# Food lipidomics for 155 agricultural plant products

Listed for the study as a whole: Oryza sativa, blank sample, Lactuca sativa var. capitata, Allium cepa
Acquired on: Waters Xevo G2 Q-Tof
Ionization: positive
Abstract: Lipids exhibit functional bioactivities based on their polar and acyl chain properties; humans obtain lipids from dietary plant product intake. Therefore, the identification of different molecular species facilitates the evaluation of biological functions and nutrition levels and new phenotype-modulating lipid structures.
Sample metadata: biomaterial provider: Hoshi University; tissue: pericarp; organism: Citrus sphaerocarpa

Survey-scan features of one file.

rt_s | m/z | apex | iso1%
436 | 409.3814 | 4.9e2 | -
436 | 907.7308 | 3.7e2 | -
436 | 940.8146 | 3.6e2 | -
436 | 391.2833 | 1.3e3 | -
436 | 653.4091 | 1.1e3 | -
436 | 971.5839 | 6.5e2 | -
436 | 847.7514 | 6.4e2 | -
436 | 910.7663 | 5.5e2 | -
437 | 111.0920 | 6.6e2 | -
437 | 652.4119 | 4.9e2 | -
437 | 842.7093 | 4.8e2 | -
437 | 654.3944 | 4.7e2 | -
437 | 698.6522 | 4.6e2 | -
437 | 301.2118 | 4.1e2 | -
437 | 714.5215 | 3.6e2 | -
437 | 758.5640 | 3.2e2 | -
437 | 690.5005 | 8.5e2 | -
437 | 923.7743 | 6.0e2 | -
437 | 865.7150 | 4.3e2 | -
437 | 848.7786 | 3.9e2 | -
437 | 167.0346 | 3.8e2 | -
437 | 149.0305 | 3.7e2 | -
437 | 716.5156 | 3.6e2 | -
437 | 926.7636 | 3.4e2 | -
437 | 688.4915 | 3.1e2 | -
437 | 764.6695 | 7.6e2 | -
437 | 980.2880 | 4.6e2 | -
437 | 848.7345 | 4.5e2 | -
437 | 651.3967 | 1.2e3 | -
437 | 149.9323 | 7.9e2 | -
437 | 996.7995 | 6.6e2 | -
437 | 425.3873 | 5.3e2 | -
437 | 850.6891 | 3.7e2 | -
438 | 981.2798 | 7.6e2 | -
438 | 614.5784 | 6.4e2 | -
438 | 722.6568 | 4.6e2 | -
438 | 847.7316 | 4.4e2 | -
438 | 279.1614 | 4.0e2 | -
438 | 338.3447 | 3.4e2 | -
438 | 841.7055 | 1.4e3 | -
438 | 653.3988 | 1.0e3 | 49
438 | 128.1070 | 5.9e2 | -
438 | 714.5043 | 4.3e2 | -
438 | 139.1219 | 3.9e2 | -
438 | 425.3699 | 7.0e2 | -
438 | 896.7567 | 6.5e2 | -
438 | 190.9592 | 5.7e2 | -
438 | 881.7426 | 5.5e2 | -
438 | 544.4930 | 4.2e2 | -
439 | 722.6259 | 4.4e2 | -
439 | 651.4049 | 9.5e2 | -
439 | 147.9318 | 7.6e2 | -
439 | 341.3205 | 6.9e2 | -
439 | 924.7661 | 5.3e2 | -
439 | 890.7141 | 4.5e2 | -
439 | 338.3387 | 4.3e2 | -
439 | 923.7571 | 3.9e2 | -
439 | 925.7982 | 5.2e2 | -
439 | 169.1344 | 1.0e3 | -
439 | 426.3825 | 3.8e2 | -
439 | 151.1268 | 3.6e2 | -
439 | 392.2947 | 3.4e2 | -
439 | 903.7812 | 3.3e2 | -
440 | 871.6615 | 9.5e2 | 37
440 | 170.1297 | 9.1e2 | -
440 | 954.7805 | 6.8e2 | -
440 | 142.1216 | 3.5e2 | -
440 | 688.6579 | 1.0e3 | -
440 | 149.9341 | 7.3e2 | -
440 | 936.7655 | 6.5e2 | -
440 | 983.8141 | 4.3e2 | -
440 | 689.6750 | 3.4e2 | -
441 | 896.7398 | 1.1e3 | -
441 | 909.7564 | 9.9e2 | -
441 | 190.9613 | 6.7e2 | -
441 | 125.1070 | 4.6e2 | -
441 | 409.3868 | 4.5e2 | -
442 | 654.5670 | 4.0e2 | -
442 | 880.7569 | 3.9e2 | -
442 | 659.6180 | 9.7e2 | -
443 | 732.6450 | 7.3e2 | -
443 | 169.1378 | 6.4e2 | -
443 | 427.3797 | 5.3e2 | -
443 | 128.1105 | 4.6e2 | -
443 | 873.6711 | 4.1e2 | -
443 | 714.4960 | 4.1e2 | -
443 | 1215.1023 | 5.6e2 | 66
443 | 872.6001 | 3.7e2 | -
443 | 720.6214 | 3.4e2 | -
444 | 114.0904 | 8.0e2 | -
444 | 756.5603 | 4.1e2 | -
444 | 670.6026 | 3.7e2 | -
444 | 687.6002 | 3.1e2 | -
445 | 920.3102 | 6.4e2 | -
445 | 338.3347 | 3.8e2 | -
446 | 922.7446 | 5.7e2 | -
446 | 690.5083 | 4.2e2 | -
446 | 966.7646 | 1.1e3 | 64
446 | 683.6040 | 9.5e2 | -
446 | 980.7888 | 6.6e2 | -
446 | 915.6658 | 5.2e2 | -
446 | 919.7596 | 3.6e2 | -
446 | 1125.9787 | 3.1e2 | -
447 | 1024.8322 | 7.9e2 | -
447 | 1124.9410 | 5.7e2 | -
447 | 937.7985 | 5.0e2 | -
447 | 199.1752 | 3.5e2 | -
448 | 893.6200 | 9.3e2 | -
448 | 740.6722 | 6.1e2 | -
448 | 151.1222 | 5.7e2 | -
448 | 964.8018 | 5.5e2 | -
448 | 684.6283 | 5.1e2 | -
448 | 851.6717 | 3.9e2 | -
448 | 171.1510 | 3.8e2 | -
448 | 1125.9286 | 3.4e2 | -
449 | 914.6663 | 8.9e2 | -
449 | 994.7898 | 3.7e2 | -
449 | 965.7757 | 3.3e2 | -
450 | 1022.8485 | 8.8e2 | -
450 | 575.4929 | 4.2e2 | -
450 | 683.6153 | 4.2e2 | -
450 | 183.1480 | 4.2e2 | -
450 | 954.8133 | 3.7e2 | -
450 | 919.7461 | 3.2e2 | -
451 | 704.6236 | 9.1e2 | -
451 | 872.5736 | 4.4e2 | -
451 | 137.1067 | 3.5e2 | -
451 | 906.7659 | 3.3e2 | -
452 | 933.7803 | 8.8e2 | -
452 | 169.1361 | 7.7e2 | -
452 | 995.8565 | 5.3e2 | -
452 | 885.7010 | 5.2e2 | -
452 | 933.7309 | 6.4e2 | -
452 | 897.7640 | 6.3e2 | -
452 | 1010.8329 | 5.2e2 | -
452 | 997.8266 | 4.2e2 | -
452 | 916.7917 | 1.4e3 | -
452 | 149.9299 | 7.8e2 | -
452 | 188.9587 | 7.3e2 | -
452 | 886.6944 | 7.1e2 | -
452 | 994.8691 | 6.5e2 | -
452 | 918.7601 | 6.0e2 | -
452 | 996.8049 | 5.6e2 | -
452 | 917.8132 | 5.4e2 | -
453 | 926.7794 | 5.5e2 | -
453 | 884.7563 | 4.3e2 | -
453 | 918.7897 | 4.1e2 | -
453 | 766.6706 | 9.8e2 | -
453 | 705.6234 | 7.8e2 | 36
453 | 871.5540 | 6.6e2 | -
453 | 994.8515 | 5.1e2 | -
453 | 543.4869 | 5.0e2 | -
453 | 338.3416 | 4.3e2 | -
453 | 397.3807 | 4.0e2 | -
453 | 149.9317 | 8.3e2 | -
453 | 917.7908 | 8.2e2 | -
453 | 690.5100 | 7.7e2 | 27
453 | 1009.8440 | 3.5e2 | -
454 | 766.6984 | 8.1e2 | 27
454 | 171.1555 | 4.8e2 | -
454 | 834.7633 | 4.3e2 | -
454 | 139.1278 | 4.0e2 | -
454 | 392.2880 | 3.9e2 | -
454 | 427.3774 | 3.2e2 | -
454 | 183.1441 | 5.9e2 | -
455 | 673.6329 | 8.8e2 | -
455 | 409.3865 | 8.5e2 | -
455 | 709.6393 | 5.7e2 | -
455 | 871.5788 | 5.0e2 | -
455 | 747.6623 | 4.6e2 | -
455 | 847.7710 | 4.0e2 | -
455 | 645.6007 | 4.0e2 | -
456 | 651.5671 | 1.3e3 | 54
456 | 760.6766 | 5.5e2 | -
456 | 804.7002 | 4.2e2 | -
456 | 155.1165 | 4.0e2 | -
456 | 806.7222 | 3.8e2 | -
457 | 700.6247 | 1.3e3 | -
457 | 709.6117 | 9.7e2 | -
457 | 873.6677 | 4.7e2 | -
457 | 686.6034 | 3.3e2 | -
457 | 754.6863 | 9.2e2 | -
457 | 726.6395 | 8.4e2 | -
457 | 1270.1440 | 7.0e2 | -
459 | 906.7547 | 9.9e2 | -
459 | 772.6742 | 9.3e2 | -
459 | 712.6232 | 6.8e2 | -
461 | 984.8174 | 8.1e2 | -
461 | 786.6945 | 5.1e2 | -
461 | 391.2939 | 5.0e2 | -
461 | 714.6467 | 4.0e2 | -
462 | 912.8050 | 9.1e2 | -
462 | 874.6876 | 8.5e2 | -
462 | 170.1308 | 7.4e2 | -
462 | 998.8278 | 5.0e2 | -
462 | 952.8223 | 4.1e2 | -
463 | 951.7895 | 1.1e3 | 65
463 | 1025.8512 | 7.2e2 | -
463 | 947.7815 | 3.1e2 | -
463 | 716.5166 | 3.1e2 | -
